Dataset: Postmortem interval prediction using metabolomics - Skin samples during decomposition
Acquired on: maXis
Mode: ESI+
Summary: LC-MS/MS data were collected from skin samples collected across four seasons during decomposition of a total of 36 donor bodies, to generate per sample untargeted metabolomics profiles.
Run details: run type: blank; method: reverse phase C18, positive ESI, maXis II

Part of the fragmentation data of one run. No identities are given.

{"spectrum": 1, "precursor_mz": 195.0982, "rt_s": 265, "mz_values": [194.1246,195.0490,195.0991], "intensity_values": [18,62,100]}

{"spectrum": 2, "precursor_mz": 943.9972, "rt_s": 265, "mz_values": [219.0849,267.1471,311.0158,321.1310,399.1355,475.1095,505.0186,541.3224,599.0107,629.3747,633.3159,641.0594,666.1244,769.9653,818.1103,891.0482,941.0365,943.9935], "intensity_values": [7,8,4,6,4,5,5,6,5,5,6,3,4,5,4,5,3,100]}

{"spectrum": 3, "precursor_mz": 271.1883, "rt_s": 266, "mz_values": [105.0055,185.0488,201.0199,211.2111,230.1073,237.1204,247.0244,249.0638,271.1877], "intensity_values": [5,9,5,8,6,5,5,5,100]}

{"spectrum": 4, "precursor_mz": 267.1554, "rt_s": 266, "mz_values": [98.9868,152.1310,162.8967,179.0773,250.2146,251.1567,265.2503,267.1553], "intensity_values": [14,14,7,14,4,10,19,100]}

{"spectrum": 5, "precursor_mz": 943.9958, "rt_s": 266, "mz_values": [91.0551,261.1215,301.1792,319.0487,337.0911,399.0831,407.1949,460.0741,572.9962,584.9800,627.0815,649.1093,664.3652,714.9701,725.3111,825.7350,839.2151,943.9887], "intensity_values": [12,7,6,10,37,8,9,11,12,7,11,15,12,6,12,10,10,100]}

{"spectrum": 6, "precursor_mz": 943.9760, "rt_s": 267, "mz_values": [221.0226,229.0931,265.1331,286.0614,307.7955,337.0863,417.0839,420.9679,484.5236,547.0538,551.1391,571.0682,603.1970,661.0505,692.1255,729.3920,851.4653,943.9879], "intensity_values": [6,10,2,4,6,11,7,6,7,5,5,5,4,7,9,5,7,100]}

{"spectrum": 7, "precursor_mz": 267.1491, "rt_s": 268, "mz_values": [105.0602,111.1162,169.0483,181.1699,209.1110,215.0276,221.0790,242.8916,245.0428,248.0284,248.2400,249.1705,261.0608,263.0766,265.2594], "intensity_values": [63,72,70,44,51,100,72,40,54,17,65,67,45,70,33]}

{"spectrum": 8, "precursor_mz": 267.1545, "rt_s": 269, "mz_values": [109.1030,137.1125,149.1376,189.1101,192.9997,213.1303,239.1466,249.1165,267.1574], "intensity_values": [14,15,15,11,13,5,7,5,100]}

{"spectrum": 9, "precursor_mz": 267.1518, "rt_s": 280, "mz_values": [137.0956,151.1449,209.1175,224.2723,227.2076,233.0469,243.0384,245.0776,249.1948,251.2064,251.2285,263.0412,263.0815,265.2424,267.1500], "intensity_values": [8,9,13,3,8,8,11,8,7,13,10,9,13,20,100]}

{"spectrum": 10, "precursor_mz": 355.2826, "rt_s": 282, "mz_values": [105.0324,164.0665,303.7418,303.7806,313.1371,333.0231,353.1689,355.2830], "intensity_values": [7,14,6,4,14,16,22,100]}

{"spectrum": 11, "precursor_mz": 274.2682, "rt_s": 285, "mz_values": [256.2628,257.9899,274.2697], "intensity_values": [5,9,100]}

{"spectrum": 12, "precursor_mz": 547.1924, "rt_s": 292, "mz_values": [233.0773,234.0840,303.0204,336.9521,336.9883,337.1025,338.1071,339.0833,339.1125,462.1362,491.2415,532.1619], "intensity_values": [10,2,1,2,1,100,25,1,2,1,1,1]}

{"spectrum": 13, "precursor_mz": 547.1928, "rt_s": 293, "mz_values": [231.8204,233.0416,233.0767,234.0807,271.0850,335.2142,336.9916,337.1047,338.1072,339.0598,339.1081,498.3322], "intensity_values": [1,1,18,1,1,1,1,100,26,1,7,1]}

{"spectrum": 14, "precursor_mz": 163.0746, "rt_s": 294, "mz_values": [105.0343,163.0716], "intensity_values": [27,100]}

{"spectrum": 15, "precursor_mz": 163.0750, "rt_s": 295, "mz_values": [105.0348,106.0383,139.9863], "intensity_values": [100,27,22]}

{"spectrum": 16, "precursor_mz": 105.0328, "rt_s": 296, "mz_values": [95.0494,105.0337], "intensity_values": [11,100]}

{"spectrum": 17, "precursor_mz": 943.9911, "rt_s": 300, "mz_values": [322.0893,337.1035,448.9730,449.8510,453.9260,497.1228,565.8917,583.2551,664.3606,667.0722,702.8472,763.1914,771.0685,872.9803,878.6453,919.4270,924.7288,943.9877], "intensity_values": [11,14,13,10,11,14,10,11,16,10,10,10,10,10,9,11,12,100]}

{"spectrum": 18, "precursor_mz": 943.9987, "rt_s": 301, "mz_values": [121.0835,185.0837,228.1448,321.2516,337.1093,340.9290,365.1154,422.9323,433.0465,436.0895,491.0630,600.8441,612.2415,651.1176,659.1911,875.3344], "intensity_values": [72,81,88,53,81,31,84,31,44,43,47,24,29,100,57,43]}

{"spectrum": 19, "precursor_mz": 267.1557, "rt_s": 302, "mz_values": [178.1717,191.0986,196.9942,214.0005,225.0908,227.0292,233.1979,243.7466,245.0423,251.2009,259.0482,263.0807,265.1321,267.1552], "intensity_values": [4,6,7,9,5,7,6,2,7,2,5,7,7,100]}

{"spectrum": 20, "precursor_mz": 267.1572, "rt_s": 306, "mz_values": [106.0248,123.1186,133.0917,208.1611,209.0778,245.0778,249.1387,251.1838,261.0904], "intensity_values": [33,64,100,64,76,63,30,55,81]}

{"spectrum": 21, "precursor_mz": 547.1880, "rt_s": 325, "mz_values": [149.0553,231.0627,232.0878,233.0356,233.0777,234.0791,273.0858,305.0311,336.8923,337.0173,337.1037,338.0461,338.1093,339.1118,343.0522,365.1220,386.1588,423.9503], "intensity_values": [1,1,3,4,13,2,1,1,2,6,100,2,23,3,2,1,1,1]}

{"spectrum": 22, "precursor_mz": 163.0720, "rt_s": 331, "mz_values": [105.0275,107.0853,163.0753], "intensity_values": [40,14,100]}

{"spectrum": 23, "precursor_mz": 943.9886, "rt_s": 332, "mz_values": [183.1010,206.1309,217.0753,229.0766,259.0695,280.9521,337.1095,372.8373,381.0972,395.0932,444.3007,446.8434,510.2100,602.8666,608.8556,627.2229,631.0733,943.9811], "intensity_values": [14,10,10,22,16,11,19,18,13,13,11,12,13,8,18,10,11,100]}

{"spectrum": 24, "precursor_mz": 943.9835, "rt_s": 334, "mz_values": [237.1396,263.1357,277.0268,337.1050,338.1028,365.1335,391.0480,535.2086,663.3226,668.4040,678.0138,745.1016,824.7789,911.5667,943.9782], "intensity_values": [9,7,9,9,6,10,12,10,10,9,8,6,6,5,100]}

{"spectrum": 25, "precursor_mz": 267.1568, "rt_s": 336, "mz_values": [111.1209,121.1005,152.0772,155.1360,227.0647,230.0359,245.0549,249.1367,261.0599,262.1102,265.1791,267.1530], "intensity_values": [13,12,8,12,9,10,5,13,9,7,14,100]}

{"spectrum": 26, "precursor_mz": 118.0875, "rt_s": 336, "mz_values": [117.0929,118.0278,118.0834], "intensity_values": [22,25,100]}

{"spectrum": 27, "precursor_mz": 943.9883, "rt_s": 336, "mz_values": [204.0571,219.1441,258.1600,261.1432,275.1409,291.1751,306.8660,337.0599,556.3038,601.2698,627.2849,633.1033,657.9452,663.3065,853.2303,869.3481,893.1872,901.9754], "intensity_values": [83,67,63,31,97,44,100,51,47,100,30,70,44,30,30,33,47,53]}

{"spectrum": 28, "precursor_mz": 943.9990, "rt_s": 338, "mz_values": [164.9302,226.9499,256.8494,293.0238,306.1708,337.1116,338.8298,357.1788,365.1282,476.1394,594.9976,609.9351,610.3133,715.0300,756.0985,760.8253,901.7274,942.3348], "intensity_values": [56,76,75,62,40,78,49,57,100,86,38,81,49,43,57,68,76,54]}

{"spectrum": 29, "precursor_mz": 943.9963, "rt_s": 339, "mz_values": [358.9356,365.1197,422.1453,469.2783,473.1027,483.1639,492.2381,492.8732,591.0410,657.9224,764.1132,872.0114,921.1219,941.0430,942.2935,944.0043], "intensity_values": [14,11,10,13,9,12,8,8,11,6,4,8,8,6,10,100]}

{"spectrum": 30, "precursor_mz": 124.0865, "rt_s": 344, "mz_values": [81.0709,124.0866], "intensity_values": [13,100]}

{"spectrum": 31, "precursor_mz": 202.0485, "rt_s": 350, "mz_values": [118.0853,159.9727,185.1167,202.0474], "intensity_values": [16,10,16,100]}

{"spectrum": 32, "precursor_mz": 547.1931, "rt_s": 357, "mz_values": [168.1868,223.0707,233.0746,234.0779,235.0444,247.1043,267.0504,268.0938,291.0295,336.6836,337.0293,337.1047,338.0506,338.1089,339.1064,365.1236,381.9449,398.8448], "intensity_values": [2,2,12,2,2,2,3,2,1,2,6,100,2,28,2,2,2,2]}

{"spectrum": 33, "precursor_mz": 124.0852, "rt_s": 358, "mz_values": [84.9561,124.0880], "intensity_values": [12,100]}

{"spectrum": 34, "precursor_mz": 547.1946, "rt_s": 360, "mz_values": [149.0531,160.8497,162.0165,175.1144,222.8289,233.0748,233.1481,261.1155,301.1276,330.0260,336.9870,337.0470,337.1029,338.0703,338.1091,339.1047,365.1289,414.2109], "intensity_values": [3,2,2,2,2,18,2,4,2,2,2,8,100,8,18,5,2,2]}

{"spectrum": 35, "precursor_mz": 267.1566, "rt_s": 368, "mz_values": [95.0891,169.1274,209.0764,249.1424,251.1904,256.1293,265.1144], "intensity_values": [69,65,47,100,42,82,60]}

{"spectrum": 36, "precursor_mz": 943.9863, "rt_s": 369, "mz_values": [169.0936,193.1315,201.1191,211.1249,239.8272,267.0945,267.1544,337.0934,338.0851,370.9506,389.1284,400.9804,467.0604,531.2133,679.3096,688.9919,699.4160,735.8897], "intensity_values": [46,58,70,48,56,56,100,49,55,52,62,51,72,59,59,62,66,73]}

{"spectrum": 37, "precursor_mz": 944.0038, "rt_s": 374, "mz_values": [285.0577,304.9022,337.1029,370.8991,399.1715,411.2546,435.0220,473.7089,503.0256,519.0182,591.0435,602.9604,605.3315,628.8763,751.0826,886.0710,904.0184,927.1561], "intensity_values": [100,58,73,35,73,55,32,61,35,61,42,59,61,53,38,68,94,67]}

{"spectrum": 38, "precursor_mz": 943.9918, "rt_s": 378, "mz_values": [229.0788,337.0622,351.0119,382.1215,384.2234,391.0710,433.0982,443.1378,482.2234,649.1063,652.4078,747.4282,943.9954], "intensity_values": [11,13,16,7,9,18,14,11,16,5,4,10,100]}

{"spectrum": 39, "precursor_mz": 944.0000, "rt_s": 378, "mz_values": [169.9479,193.1251,196.9925,293.0557,301.1704,312.9559,338.0957,365.1093,492.2727,496.9365,546.0083,561.2300,628.9951,631.8652,660.8848,665.8975,901.1756,944.0050], "intensity_values": [9,6,10,5,5,5,8,6,6,8,5,6,5,6,7,4,4,100]}

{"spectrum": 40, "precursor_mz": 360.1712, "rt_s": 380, "mz_values": [105.0405,163.0307,163.0729,164.0753,165.0807,179.0849,268.1159,285.0727,285.2314,323.1799,323.2422,339.2202], "intensity_values": [10,9,100,36,11,7,12,7,12,7,6,10]}

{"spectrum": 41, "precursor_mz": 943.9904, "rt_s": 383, "mz_values": [233.0836,273.0524,374.8248,387.2491,425.0973,459.0378,480.4552,509.3047,533.2359,545.0555,602.2638,626.9565,691.3721,735.9850,813.2118,873.2880,907.2128,943.9785], "intensity_values": [9,9,9,9,16,16,11,9,12,9,8,8,15,7,7,7,9,100]}

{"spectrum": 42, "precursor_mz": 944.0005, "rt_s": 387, "mz_values": [197.0996,245.0807,267.9877,427.0204,427.1624,428.9238,565.2401,626.9332,631.0163,758.8520,764.1760,839.9318,884.3963,944.0068], "intensity_values": [20,16,15,12,12,16,14,15,15,7,9,12,15,100]}

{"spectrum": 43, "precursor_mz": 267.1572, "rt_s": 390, "mz_values": [105.0363,178.0889,224.0561,226.9760,230.0224,243.0706,245.0530,249.1480,251.1957,267.1545], "intensity_values": [9,11,7,8,10,5,7,10,8,100]}

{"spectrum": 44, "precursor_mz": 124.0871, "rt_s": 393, "mz_values": [123.0440,123.0837,124.0368,124.0838], "intensity_values": [15,15,17,100]}

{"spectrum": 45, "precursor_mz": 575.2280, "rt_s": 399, "mz_values": [233.0777,261.0077,261.1069,262.0850,262.1130,263.0988,263.1218,336.1375,337.0325,337.0992,338.1095,339.1060,365.0622,365.1301,366.1057,366.1396,367.1094,367.1368], "intensity_values": [10,9,43,6,6,7,9,7,9,100,19,8,17,80,14,32,7,9]}

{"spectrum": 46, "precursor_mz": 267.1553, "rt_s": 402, "mz_values": [215.1873,249.1315,249.1880,265.2499,267.1559], "intensity_values": [23,29,17,20,100]}

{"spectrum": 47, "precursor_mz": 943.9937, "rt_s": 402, "mz_values": [204.0571,248.0982,317.0603,337.0507,338.1057,341.2079,365.1332,372.0895,402.0373,403.2391,428.7236,468.9017,586.8693,603.0557,626.7864,628.9020,732.0429,799.5035], "intensity_values": [70,22,54,81,71,64,70,53,49,58,46,100,22,86,59,58,66,80]}

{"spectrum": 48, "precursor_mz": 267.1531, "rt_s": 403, "mz_values": [80.9503,99.0769,205.1952,221.2220,248.2243,249.0650,265.0717,267.1559], "intensity_values": [22,13,21,13,7,22,11,100]}

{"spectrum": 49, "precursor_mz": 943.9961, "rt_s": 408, "mz_values": [141.0689,291.1162,299.2210,301.0685,337.0951,338.0982,362.0170,366.1249,462.8268,530.7910,606.8484,663.3038,699.4998,781.0862,789.8062,802.0811,818.3089,943.9912], "intensity_values": [13,9,7,8,11,6,6,11,7,11,8,4,4,5,11,8,4,100]}

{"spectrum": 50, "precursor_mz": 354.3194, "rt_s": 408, "mz_values": [233.2283,280.2618,296.2659,312.1891,313.2708,314.8506,331.3037,332.3181,335.0581,352.1534], "intensity_values": [36,36,64,35,42,15,85,100,69,50]}

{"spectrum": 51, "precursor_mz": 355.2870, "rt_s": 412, "mz_values": [105.0310,118.0768,141.0761,230.1288,303.2885,331.2619,331.2867,331.3134,332.2985,334.3044,349.3019,351.6618,353.0385,353.0742,353.1730,353.6861], "intensity_values": [57,41,51,95,35,52,100,52,74,68,52,47,38,77,47,14]}

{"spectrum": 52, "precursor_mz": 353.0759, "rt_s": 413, "mz_values": [99.0638,112.1241,113.0800,129.1031,230.1333,283.1606,291.0630,331.2709,331.3210,331.4000,349.2988,351.2094], "intensity_values": [64,100,73,52,53,69,48,68,93,25,43,43]}

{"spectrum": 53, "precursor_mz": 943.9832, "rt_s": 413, "mz_values": [255.0419,262.8859,295.0237,337.1047,343.1393,355.2763,365.0985,384.7955,417.1994,467.2250,562.8174,607.3394,628.8653,647.2832,782.0591,873.0233,923.9701,943.9873], "intensity_values": [7,17,16,20,10,14,15,8,18,11,13,11,22,12,13,15,5,100]}

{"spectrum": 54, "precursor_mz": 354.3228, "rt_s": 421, "mz_values": [167.1176,175.1552,197.0079,222.0506,295.1755,302.9280,313.2869,331.2684,331.3091,332.2928,335.2813,349.2904,352.1805,354.3258], "intensity_values": [44,24,38,33,23,29,30,28,100,30,28,36,25,67]}

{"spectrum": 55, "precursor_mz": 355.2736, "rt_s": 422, "mz_values": [95.0158,115.0596,128.0889,221.0778,222.0284,222.0480,241.2592,313.2690,326.8831,331.2790,333.2849], "intensity_values": [47,84,23,56,51,47,44,20,34,100,59]}

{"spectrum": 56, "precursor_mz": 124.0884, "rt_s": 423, "mz_values": [123.0421,124.0622,124.0889], "intensity_values": [10,14,100]}

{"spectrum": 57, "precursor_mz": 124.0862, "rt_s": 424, "mz_values": [123.0408,124.0371,124.0697,124.0900], "intensity_values": [11,10,40,100]}

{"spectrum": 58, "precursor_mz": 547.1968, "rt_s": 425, "mz_values": [175.0426,203.0392,233.0758,236.1229,267.1462,284.1194,285.0836,335.1833,337.1020,338.0772,338.1064,339.0589,339.1040,339.3765,341.2113,365.1314,514.1523,533.2961], "intensity_values": [3,3,17,3,3,4,4,3,100,5,19,2,7,3,4,3,2,3]}

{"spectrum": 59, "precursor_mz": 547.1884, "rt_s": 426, "mz_values": [163.0817,231.0619,233.0814,234.0720,234.0986,235.0858,262.1107,267.1288,334.0594,337.0052,337.0340,337.1039,338.0152,338.1089,365.0919,365.1193,365.1579,489.1475], "intensity_values": [2,3,18,6,4,2,2,2,2,3,7,100,2,18,2,2,2,3]}

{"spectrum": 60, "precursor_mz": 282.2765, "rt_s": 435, "mz_values": [81.0727,85.1054,111.0835,111.1134,127.1149,135.0893,139.1104,153.1270,163.1485,168.1499,169.1303,182.1181,198.1831,212.1934,264.2131,265.2530,266.2664,282.2755], "intensity_values": [20,18,25,25,21,14,18,14,19,22,18,15,20,15,17,28,18,100]}

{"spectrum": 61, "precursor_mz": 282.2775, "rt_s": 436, "mz_values": [83.0850,95.0812,97.1041,99.0810,113.0919,135.1160,141.1730,151.1432,191.1813,199.1670,199.7906,209.1853,245.2388,247.1420,247.2388,249.0375,265.2097,265.2521], "intensity_values": [64,59,74,44,56,51,43,65,37,31,31,36,85,26,72,59,89,100]}

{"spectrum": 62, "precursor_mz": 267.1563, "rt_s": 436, "mz_values": [95.0896,229.0845,249.1512,251.2277,265.2527,267.1555], "intensity_values": [10,7,11,7,6,100]}

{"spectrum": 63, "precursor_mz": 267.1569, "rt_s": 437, "mz_values": [205.1991,247.2241,251.0686,265.1391,265.2205], "intensity_values": [80,96,66,100,68]}

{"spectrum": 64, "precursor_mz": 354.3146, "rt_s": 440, "mz_values": [97.0818,105.0174,117.0749,147.0923,159.1230,171.8299,226.9096,233.2155,307.2605,313.2768,313.3134,314.2721,314.2958,331.1937,331.3074,332.2826,349.3019,352.2097], "intensity_values": [10,22,21,27,12,11,24,9,19,15,17,22,46,16,100,48,14,15]}

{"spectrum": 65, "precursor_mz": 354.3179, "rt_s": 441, "mz_values": [100.0587,113.0798,117.0763,147.0508,147.0792,155.1284,240.0614,282.0360,284.2436,313.2926,318.1065,331.2279,331.3090,332.3093,332.9442,335.2412], "intensity_values": [77,47,94,70,44,43,28,31,51,76,23,49,100,41,28,22]}

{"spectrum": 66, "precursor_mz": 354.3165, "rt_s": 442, "mz_values": [99.0710,147.0398,218.8691,218.8914,222.0511,242.0650,282.1343,325.1791,331.1822,331.2604,331.3044,332.3081,349.2990,354.3199], "intensity_values": [10,13,8,7,10,9,9,3,8,40,27,9,9,100]}

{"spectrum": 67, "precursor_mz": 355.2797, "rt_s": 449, "mz_values": [131.0896,135.0407,165.1189,173.1356,222.0493,230.1355,265.0226,279.1057,279.2365,281.1009,311.8852,313.2521,313.2927,314.2864,331.2605,331.3097,332.3014,353.1013], "intensity_values": [14,23,34,29,47,21,18,12,32,25,33,22,20,38,45,100,26,23]}

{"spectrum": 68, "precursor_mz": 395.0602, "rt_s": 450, "mz_values": [125.1342,195.1283,200.9676,268.9584,311.2658,319.0955,337.0388,337.1040,338.0722,338.1019,347.1624,347.1964,353.2621,355.1723,377.3262,379.3065], "intensity_values": [12,11,5,6,9,11,12,100,12,18,11,15,8,8,9,8]}

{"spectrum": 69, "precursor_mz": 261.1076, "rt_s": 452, "mz_values": [191.1432], "intensity_values": [100]}

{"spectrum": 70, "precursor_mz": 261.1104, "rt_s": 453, "mz_values": [227.1582,261.1080], "intensity_values": [4,100]}

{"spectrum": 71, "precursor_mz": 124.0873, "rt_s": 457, "mz_values": [123.0477,124.0392,124.0867], "intensity_values": [9,11,100]}

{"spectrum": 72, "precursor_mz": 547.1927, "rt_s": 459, "mz_values": [183.0661,203.1384,231.0600,232.0997,233.0766,234.0607,337.1021,338.1039,339.0538,339.0904,340.1201,343.1697,351.1467,365.1241,418.1363,516.3189,544.3001,545.0776], "intensity_values": [6,4,4,5,26,4,100,22,3,4,5,5,4,8,8,5,8,4]}

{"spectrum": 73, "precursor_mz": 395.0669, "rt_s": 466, "mz_values": [80.9442,187.1340,225.0445,225.0750,243.0303,311.2290,327.1754,333.3046,336.1886,337.0460,337.1060,338.0841,338.1056,339.1076,353.2799,357.0271,363.0420,393.3208], "intensity_values": [15,13,13,12,11,12,21,10,9,23,100,27,21,11,13,9,4,15]}

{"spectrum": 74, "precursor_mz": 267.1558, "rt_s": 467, "mz_values": [95.0821,245.0606,249.1896,251.2042,263.0558,265.2578,267.1541], "intensity_values": [10,3,9,8,8,8,100]}
